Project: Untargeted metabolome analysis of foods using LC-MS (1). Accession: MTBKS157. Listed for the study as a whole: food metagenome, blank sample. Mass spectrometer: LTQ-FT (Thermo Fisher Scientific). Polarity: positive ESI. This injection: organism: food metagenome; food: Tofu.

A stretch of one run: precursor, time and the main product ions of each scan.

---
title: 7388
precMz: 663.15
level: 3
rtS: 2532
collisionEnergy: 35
mz_values: [206.0757, 301.1727, 313.1917, 319.2869, 345.0269, 450.2983, 487.0810, 504.3766, 505.3106, 523.4068, 588.9247, 613.4835, 631.1522, 645.2372]
intensity_values: [87, 212, 72, 119, 66, 34, 43, 39, 42, 197, 39, 60, 513, 1000]

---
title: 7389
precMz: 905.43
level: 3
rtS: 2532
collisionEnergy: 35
mz_values: [794.0408, 847.4888, 848.9824, 851.3787, 869.5284, 872.8224, 873.8077, 877.0120, 880.3225, 882.5522, 883.3782, 885.0585, 889.8635, 894.4988]
intensity_values: [131, 425, 325, 320, 283, 302, 62, 44, 121, 1000, 104, 340, 226, 333]

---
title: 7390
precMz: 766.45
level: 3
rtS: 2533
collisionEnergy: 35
mz_values: [271.1467, 751.6976]
intensity_values: [1000, 823]

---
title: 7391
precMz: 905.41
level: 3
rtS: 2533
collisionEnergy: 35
mz_values: [823.9682, 852.5275, 861.9787, 864.8478, 875.9101, 877.0856, 882.5899, 885.1116, 885.8561, 888.2064, 888.9214, 889.7052, 894.1524, 895.1741]
intensity_values: [355, 200, 526, 268, 367, 452, 385, 360, 211, 364, 301, 1000, 331, 132]

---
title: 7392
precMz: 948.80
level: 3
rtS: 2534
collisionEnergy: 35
mz_values: [541.0875, 811.3673, 823.4622, 868.2880, 876.2119, 888.4282, 902.3196, 920.7122, 925.7729, 927.4283, 928.2471, 930.8925, 933.0534, 935.0439]
intensity_values: [146, 211, 40, 39, 430, 93, 604, 324, 1000, 423, 195, 292, 525, 80]

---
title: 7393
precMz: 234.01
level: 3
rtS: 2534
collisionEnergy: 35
mz_values: [87.8822, 90.8996, 118.7088, 136.0523, 146.0564, 205.9574]
intensity_values: [74, 112, 117, 24, 64, 1000]

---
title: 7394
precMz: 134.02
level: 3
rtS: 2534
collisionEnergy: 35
mz_values: [87.9579, 115.8266]
intensity_values: [144, 1000]

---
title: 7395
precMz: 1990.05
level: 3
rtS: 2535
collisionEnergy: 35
mz_values: [1767.1536, 1859.4639, 1888.6929, 1900.8545, 1922.2717, 1935.6423, 1937.5710, 1940.5349, 1968.3748, 1969.9880, 1970.7410, 1977.5564, 1979.7705, 1987.8484]
intensity_values: [217, 285, 129, 86, 153, 63, 80, 158, 284, 577, 68, 132, 1000, 700]

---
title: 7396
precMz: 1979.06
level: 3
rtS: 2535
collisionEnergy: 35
mz_values: [1912.6208, 1920.4690, 1925.5349, 1932.9089, 1937.8181, 1939.9539, 1945.4792, 1946.4597, 1950.7893, 1961.5010, 1964.6472, 1968.8237, 1969.8889, 1975.7019]
intensity_values: [991, 113, 322, 149, 251, 80, 168, 193, 74, 94, 158, 1000, 303, 694]

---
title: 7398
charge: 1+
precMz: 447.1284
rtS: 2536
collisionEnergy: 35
mz_values: [285.1108]
intensity_values: [1000]

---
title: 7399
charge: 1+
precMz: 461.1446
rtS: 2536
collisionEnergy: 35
mz_values: [229.1173, 247.1492, 263.1519, 271.1582, 306.9987, 323.2054, 331.2132, 341.0953, 347.0650, 365.0829, 389.0996, 407.1805, 425.1297, 443.1118]
intensity_values: [25, 43, 21, 54, 40, 79, 48, 637, 23, 1000, 103, 166, 363, 585]

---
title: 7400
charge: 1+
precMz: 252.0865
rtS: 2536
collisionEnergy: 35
mz_values: [133.9187, 205.9130, 234.0970]
intensity_values: [522, 33, 1000]

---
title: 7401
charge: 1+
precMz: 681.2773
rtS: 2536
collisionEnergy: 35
mz_values: [301.1865, 302.2616, 319.1915, 320.3099, 337.0962, 338.1377, 345.1738, 631.4150, 632.0638, 645.4405, 646.3195, 650.2757, 663.2725, 664.2980]
intensity_values: [152, 99, 324, 199, 382, 214, 71, 122, 239, 396, 1000, 78, 186, 763]

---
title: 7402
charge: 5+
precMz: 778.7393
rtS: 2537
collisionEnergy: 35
mz_values: [760.4832, 766.5565, 905.4457, 906.3925, 927.2341, 931.4810, 936.4045, 944.3679, 945.0272, 948.8001, 951.8339, 956.2563, 1959.1036, 1971.1110]
intensity_values: [329, 494, 1000, 301, 676, 467, 323, 417, 308, 672, 290, 437, 499, 296]

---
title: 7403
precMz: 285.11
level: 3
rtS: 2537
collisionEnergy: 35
mz_values: [144.9761, 167.0387, 197.0970, 225.1232, 229.1670, 241.1902, 242.1518, 253.0492, 257.1537, 267.0500, 270.0796]
intensity_values: [42, 55, 30, 157, 149, 24, 21, 58, 97, 25, 1000]

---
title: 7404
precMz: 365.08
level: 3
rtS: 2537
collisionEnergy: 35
mz_values: [107.0544, 259.0573, 271.1717, 305.2367, 319.3399, 321.1151, 347.2100]
intensity_values: [68, 540, 1000, 311, 66, 231, 205]

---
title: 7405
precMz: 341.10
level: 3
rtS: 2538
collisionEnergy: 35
mz_values: [106.9745, 205.0438, 217.2069, 229.0292, 235.1061, 239.2318, 247.1754, 263.4098, 297.2244, 305.3043, 322.5937, 323.2356]
intensity_values: [408, 344, 38, 462, 189, 43, 980, 49, 38, 83, 45, 1000]

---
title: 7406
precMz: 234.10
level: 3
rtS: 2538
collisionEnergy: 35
mz_values: [87.9567, 90.9979, 118.7198, 146.0502, 206.0248]
intensity_values: [61, 117, 153, 53, 1000]

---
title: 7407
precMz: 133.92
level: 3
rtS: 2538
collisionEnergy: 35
mz_values: [87.8730, 115.8120]
intensity_values: [177, 1000]

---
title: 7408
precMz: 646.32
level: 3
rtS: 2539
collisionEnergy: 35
mz_values: [254.9765, 283.1747, 301.1677, 302.2451, 314.2123, 345.1246, 346.0357, 473.1401, 486.9849, 505.3828, 570.3843, 596.2567, 614.3073, 628.4069]
intensity_values: [185, 70, 484, 116, 419, 76, 112, 79, 109, 139, 70, 92, 427, 1000]

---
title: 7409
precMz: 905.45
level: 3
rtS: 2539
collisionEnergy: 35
mz_values: [612.6364, 828.6301, 854.5399, 880.6541, 882.4807, 888.6647, 889.3565]
intensity_values: [429, 158, 411, 841, 224, 1000, 55]

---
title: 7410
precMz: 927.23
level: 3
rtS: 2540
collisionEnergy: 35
mz_values: [318.2026, 535.8499, 791.4925, 806.4461, 882.2528, 886.7439, 892.2222, 911.4619]
intensity_values: [181, 160, 167, 278, 305, 528, 446, 1000]

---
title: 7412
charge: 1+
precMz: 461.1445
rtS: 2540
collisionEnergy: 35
mz_values: [229.1178, 247.0998, 271.0937, 305.1993, 323.1322, 331.1594, 341.0784, 347.1813, 348.9929, 365.1133, 389.0443, 407.1213, 425.1231, 443.2141]
intensity_values: [23, 49, 53, 20, 78, 55, 694, 26, 23, 1000, 115, 217, 311, 628]

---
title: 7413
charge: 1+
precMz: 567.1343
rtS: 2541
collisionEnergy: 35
mz_values: [177.0385, 184.0146, 229.2445, 291.0956, 368.2979, 400.7746, 404.3444, 447.7302, 478.2150, 526.0718, 529.9097, 531.0125, 548.3016, 549.0626]
intensity_values: [341, 167, 147, 313, 173, 223, 414, 173, 161, 169, 439, 949, 1000, 517]

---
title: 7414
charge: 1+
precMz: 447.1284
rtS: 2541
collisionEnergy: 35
mz_values: [285.1137]
intensity_values: [1000]

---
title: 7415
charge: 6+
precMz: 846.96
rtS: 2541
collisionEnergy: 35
mz_values: [813.6497, 893.8253, 916.3471, 930.3423, 931.0754, 953.3831, 972.6548, 975.5195, 976.2563, 1116.8196, 1976.3767, 1979.9159, 1996.3263, 1996.9686]
intensity_values: [162, 1000, 359, 121, 100, 264, 67, 57, 125, 163, 321, 117, 108, 89]

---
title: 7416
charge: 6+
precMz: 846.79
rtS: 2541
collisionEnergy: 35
mz_values: [813.7327, 893.8500, 916.3912, 930.6170, 953.4069, 976.1692, 1116.5713, 1908.8966, 1920.0505, 1945.2454, 1964.9982, 1965.7296, 1986.4158, 1991.3362]
intensity_values: [162, 1000, 523, 171, 250, 173, 135, 325, 77, 61, 339, 173, 63, 58]

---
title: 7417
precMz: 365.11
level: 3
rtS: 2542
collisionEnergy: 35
mz_values: [107.0418, 229.1218, 259.1320, 271.0681, 305.2223, 319.1367, 321.1504, 347.1404]
intensity_values: [150, 32, 853, 1000, 260, 111, 321, 259]

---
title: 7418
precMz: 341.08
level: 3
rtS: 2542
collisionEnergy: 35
mz_values: [106.9387, 189.1635, 205.0896, 216.9743, 229.1745, 235.0138, 247.0789, 295.1802, 297.4335, 305.1435, 323.1175]
intensity_values: [274, 31, 286, 23, 261, 196, 660, 138, 31, 131, 1000]

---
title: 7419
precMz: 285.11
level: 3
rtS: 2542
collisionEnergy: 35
mz_values: [145.0645, 166.9720, 197.0403, 225.1450, 229.1213, 239.0463, 252.4298, 253.1773, 257.1293, 270.0467, 285.1096]
intensity_values: [25, 53, 30, 96, 156, 20, 22, 139, 99, 1000, 34]

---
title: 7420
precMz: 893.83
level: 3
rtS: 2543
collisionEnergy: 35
mz_values: [453.3522, 587.4133, 641.1671, 714.4698, 831.7690, 835.7704, 838.5612, 847.6342, 871.2864, 876.7900, 879.8406, 880.5162, 882.5493, 883.6717]
intensity_values: [184, 184, 218, 237, 292, 230, 238, 315, 275, 208, 1000, 583, 223, 197]

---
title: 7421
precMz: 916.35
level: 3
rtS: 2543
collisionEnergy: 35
mz_values: [757.8023, 778.6271, 802.9056, 826.0758, 832.1983, 833.7623, 849.2755, 874.1052, 880.0437, 880.7427, 890.4907, 893.8928, 899.0992, 903.0076]
intensity_values: [176, 311, 166, 173, 249, 145, 140, 315, 491, 160, 896, 1000, 324, 194]

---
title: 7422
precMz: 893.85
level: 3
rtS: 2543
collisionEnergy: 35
mz_values: [584.9437, 641.1191, 714.6403, 758.4069, 776.4174, 817.9733, 831.7761, 834.3711, 845.1676, 856.5048, 871.0158, 880.1697, 881.1329, 883.1553]
intensity_values: [154, 160, 246, 504, 187, 282, 219, 188, 474, 128, 180, 1000, 441, 240]

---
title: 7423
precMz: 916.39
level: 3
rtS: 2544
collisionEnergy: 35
mz_values: [535.9022, 541.7916, 568.1553, 789.7579, 832.0427, 844.6405, 879.9544, 880.5781, 890.6990, 891.6968, 893.6490, 894.5907, 895.3211, 902.0045]
intensity_values: [194, 88, 93, 96, 106, 184, 197, 211, 574, 196, 1000, 241, 170, 345]

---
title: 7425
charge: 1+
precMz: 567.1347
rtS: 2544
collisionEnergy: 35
mz_values: [177.0089, 181.0530, 307.0381, 373.1027, 480.8510, 482.1167, 531.1398, 531.7933, 546.9366, 548.5237, 549.3160, 550.4329, 555.5535, 557.3372]
intensity_values: [468, 159, 114, 205, 91, 85, 639, 170, 90, 1000, 749, 90, 249, 173]

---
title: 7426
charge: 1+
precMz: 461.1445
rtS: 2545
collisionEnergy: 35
mz_values: [229.1370, 247.1739, 271.1603, 323.0810, 331.1355, 341.1039, 347.2430, 365.0878, 389.1685, 407.1466, 425.2112, 443.2083]
intensity_values: [33, 37, 60, 70, 24, 712, 22, 1000, 101, 223, 359, 510]

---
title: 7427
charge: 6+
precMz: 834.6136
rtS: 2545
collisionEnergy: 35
mz_values: [801.8168, 876.1349, 879.5903, 902.2590, 916.3514, 935.7142, 939.2564, 940.7949, 958.7402, 961.6707, 962.2957, 1099.1605, 1951.1837, 1978.1122]
intensity_values: [189, 73, 1000, 414, 195, 34, 314, 30, 35, 193, 156, 214, 32, 84]

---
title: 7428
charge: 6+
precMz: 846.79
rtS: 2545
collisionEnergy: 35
mz_values: [813.7001, 893.7318, 916.3847, 930.3560, 953.3058, 976.3619, 1116.8376, 1886.5201, 1935.7825, 1967.4637, 1971.1681, 1977.6708, 1987.3582, 1992.4379]
intensity_values: [183, 1000, 557, 105, 246, 163, 284, 127, 114, 111, 338, 377, 516, 126]

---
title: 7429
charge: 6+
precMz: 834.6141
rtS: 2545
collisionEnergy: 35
mz_values: [801.7296, 876.2012, 879.6271, 902.2527, 916.4473, 935.8469, 939.2563, 958.0469, 961.9816, 1099.1102, 1934.4240, 1970.3112, 1981.4363, 1982.1501]
intensity_values: [170, 48, 1000, 511, 245, 45, 291, 38, 291, 241, 25, 110, 34, 29]

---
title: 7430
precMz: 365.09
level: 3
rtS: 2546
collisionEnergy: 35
mz_values: [106.9950, 259.1287, 271.0947, 305.1814, 319.1488, 321.2136, 347.0739]
intensity_values: [237, 784, 1000, 342, 96, 302, 207]

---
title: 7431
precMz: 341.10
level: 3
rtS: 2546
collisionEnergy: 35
mz_values: [106.9863, 149.0903, 205.0096, 217.2417, 229.0684, 235.1747, 247.1883, 279.2817, 295.1683, 305.1577, 323.1334]
intensity_values: [322, 29, 250, 34, 256, 102, 901, 38, 200, 181, 1000]

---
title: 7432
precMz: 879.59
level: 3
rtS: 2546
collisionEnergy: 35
mz_values: [455.2958, 637.0876, 655.5557, 722.6212, 723.5117, 762.7360, 769.1463, 823.6926, 834.4052, 835.0350, 844.8305, 845.5703, 867.4260, 869.3333]
intensity_values: [223, 219, 227, 582, 438, 513, 196, 203, 620, 298, 1000, 192, 319, 406]

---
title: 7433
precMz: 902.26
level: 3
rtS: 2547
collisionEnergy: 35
mz_values: [718.0477, 722.9929, 783.2970, 805.1738, 844.5670, 845.5740, 859.9930, 865.8586, 872.0722, 872.9542, 875.7814, 878.9854, 879.7645, 890.8887]
intensity_values: [74, 87, 83, 79, 175, 110, 94, 66, 67, 69, 81, 214, 1000, 127]

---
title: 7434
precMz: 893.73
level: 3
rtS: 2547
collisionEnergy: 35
mz_values: [535.0137, 584.9995, 655.0075, 758.0512, 758.9327, 822.6118, 832.1183, 841.3916, 848.2349, 874.5759, 880.3712, 881.2439, 883.1381, 883.9179]
intensity_values: [254, 149, 176, 518, 256, 177, 162, 172, 315, 182, 1000, 197, 333, 174]

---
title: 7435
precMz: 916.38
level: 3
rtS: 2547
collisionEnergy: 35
mz_values: [501.0911, 640.9478, 757.9198, 775.7744, 845.2144, 848.5989, 876.2123, 880.2751, 881.3805, 886.1683, 890.0355, 890.7941, 894.1693, 902.3519]
intensity_values: [177, 336, 173, 358, 1000, 364, 511, 623, 259, 380, 544, 720, 670, 661]

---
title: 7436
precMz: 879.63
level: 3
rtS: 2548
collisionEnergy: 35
mz_values: [499.5869, 546.3409, 722.5069, 805.2849, 820.5610, 821.2368, 834.4970, 844.8680, 845.8172, 856.5406, 861.9945, 865.1407, 866.5720, 868.9801]
intensity_values: [275, 200, 256, 302, 363, 242, 867, 934, 191, 235, 534, 1000, 271, 358]

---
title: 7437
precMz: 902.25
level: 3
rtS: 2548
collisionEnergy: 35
mz_values: [722.5808, 834.9150, 844.5091, 845.2506, 848.7743, 853.3508, 858.2435, 860.7467, 872.5407, 876.3824, 879.6530, 886.6424, 887.4807, 891.2827]
intensity_values: [90, 122, 121, 286, 80, 237, 120, 99, 243, 501, 1000, 92, 88, 201]

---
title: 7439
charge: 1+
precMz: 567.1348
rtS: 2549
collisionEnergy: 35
mz_values: [176.8396, 180.9689, 354.8802, 373.2221, 375.2350, 433.3303, 485.3726, 522.2159, 530.4368, 531.1252, 539.5033, 548.3159, 549.1796, 550.0369]
intensity_values: [165, 150, 127, 126, 105, 89, 113, 132, 297, 365, 128, 1000, 935, 98]

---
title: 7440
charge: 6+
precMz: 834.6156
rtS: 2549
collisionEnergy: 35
mz_values: [801.8826, 876.0118, 879.5444, 902.1624, 916.2441, 935.7366, 939.2322, 961.8506, 1099.1710, 1922.4485, 1931.7102, 1959.5253, 1961.3297, 1998.0886]
intensity_values: [171, 80, 1000, 424, 176, 49, 297, 339, 228, 52, 224, 52, 128, 105]

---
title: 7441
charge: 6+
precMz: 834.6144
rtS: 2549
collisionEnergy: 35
mz_values: [801.8209, 875.9488, 879.6413, 902.1897, 916.4188, 935.7307, 939.1641, 939.7944, 961.6538, 962.2659, 962.8666, 1099.2194, 1969.3856, 1978.0306]
intensity_values: [197, 32, 1000, 444, 214, 27, 222, 54, 153, 75, 26, 242, 53, 42]

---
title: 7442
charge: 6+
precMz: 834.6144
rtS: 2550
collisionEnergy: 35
mz_values: [801.9557, 879.6389, 902.2701, 916.2581, 916.9359, 939.1424, 939.8519, 961.6851, 962.4207, 1099.2681, 1976.0837, 1992.1458, 1996.6783, 1998.9222]
intensity_values: [221, 1000, 390, 148, 66, 202, 53, 214, 90, 208, 78, 353, 111, 138]

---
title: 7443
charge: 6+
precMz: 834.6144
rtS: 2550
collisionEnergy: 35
mz_values: [801.6974, 876.0366, 879.4569, 902.0706, 916.2963, 935.6838, 939.1194, 958.3308, 961.7454, 1099.0093, 1937.9572, 1956.1443, 1987.0131, 1990.1975]
intensity_values: [219, 67, 1000, 374, 203, 33, 292, 65, 269, 211, 169, 37, 37, 65]

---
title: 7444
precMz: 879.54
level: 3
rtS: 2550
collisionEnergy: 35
mz_values: [499.6740, 679.1339, 722.6357, 723.4212, 813.1081, 833.7936, 834.5832, 844.6978, 845.4196, 856.5389, 861.7060, 864.4820, 865.7548, 869.0451]
intensity_values: [186, 215, 247, 125, 167, 379, 472, 1000, 426, 243, 327, 146, 259, 631]

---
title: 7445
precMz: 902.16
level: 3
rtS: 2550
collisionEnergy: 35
mz_values: [356.3617, 656.1301, 805.3413, 826.2811, 844.6796, 845.3766, 860.2368, 867.1214, 869.1447, 872.7624, 876.2212, 879.5308, 886.4543, 891.5238]
intensity_values: [106, 118, 161, 293, 363, 108, 250, 110, 210, 235, 567, 1000, 239, 145]

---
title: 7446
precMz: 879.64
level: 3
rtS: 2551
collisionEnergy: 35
mz_values: [499.5354, 549.0371, 679.0431, 722.8505, 782.4648, 805.1660, 824.2518, 830.7984, 834.4184, 844.7206, 845.8623, 855.9830, 862.1806, 865.3878]
intensity_values: [165, 162, 180, 172, 174, 204, 158, 164, 1000, 864, 318, 344, 178, 175]

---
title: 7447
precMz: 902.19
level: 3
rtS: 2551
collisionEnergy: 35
mz_values: [653.0988, 702.2950, 707.7014, 722.8493, 753.2222, 845.2634, 855.5439, 856.5838, 860.0975, 866.1053, 876.2645, 879.0512, 879.7400, 880.3558]
intensity_values: [179, 140, 272, 182, 155, 473, 83, 368, 376, 168, 960, 78, 1000, 109]

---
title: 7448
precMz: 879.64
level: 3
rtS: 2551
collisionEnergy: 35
mz_values: [499.6042, 678.9467, 680.0386, 722.5234, 723.2523, 788.8434, 796.3469, 830.9254, 833.9966, 844.4962, 845.1799, 864.4901, 865.4295, 869.0873]
intensity_values: [265, 211, 207, 358, 262, 357, 240, 333, 517, 812, 1000, 333, 214, 342]

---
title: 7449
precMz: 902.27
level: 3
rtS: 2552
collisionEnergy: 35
mz_values: [825.8836, 828.9791, 834.4412, 844.7773, 853.1406, 856.8011, 860.5158, 865.7047, 868.8659, 876.1107, 879.6064, 880.6871, 885.1827, 890.9524]
intensity_values: [65, 56, 56, 166, 52, 144, 51, 55, 104, 115, 1000, 56, 58, 52]

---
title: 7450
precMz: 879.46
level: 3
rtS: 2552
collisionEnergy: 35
mz_values: [605.4702, 679.0602, 696.2769, 722.7779, 740.1769, 759.5893, 796.1584, 827.6726, 834.4509, 844.7369, 845.7247, 848.1649, 864.7089, 868.4222]
intensity_values: [180, 221, 198, 637, 209, 254, 184, 196, 925, 1000, 440, 172, 321, 337]

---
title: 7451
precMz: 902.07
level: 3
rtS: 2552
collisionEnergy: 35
mz_values: [599.0430, 722.6382, 800.5672, 826.3288, 844.7878, 845.8971, 853.2404, 856.5400, 869.2825, 879.5149, 880.1191, 888.6846, 889.7194, 890.7565]
intensity_values: [121, 221, 154, 128, 380, 263, 312, 243, 208, 1000, 244, 217, 191, 366]
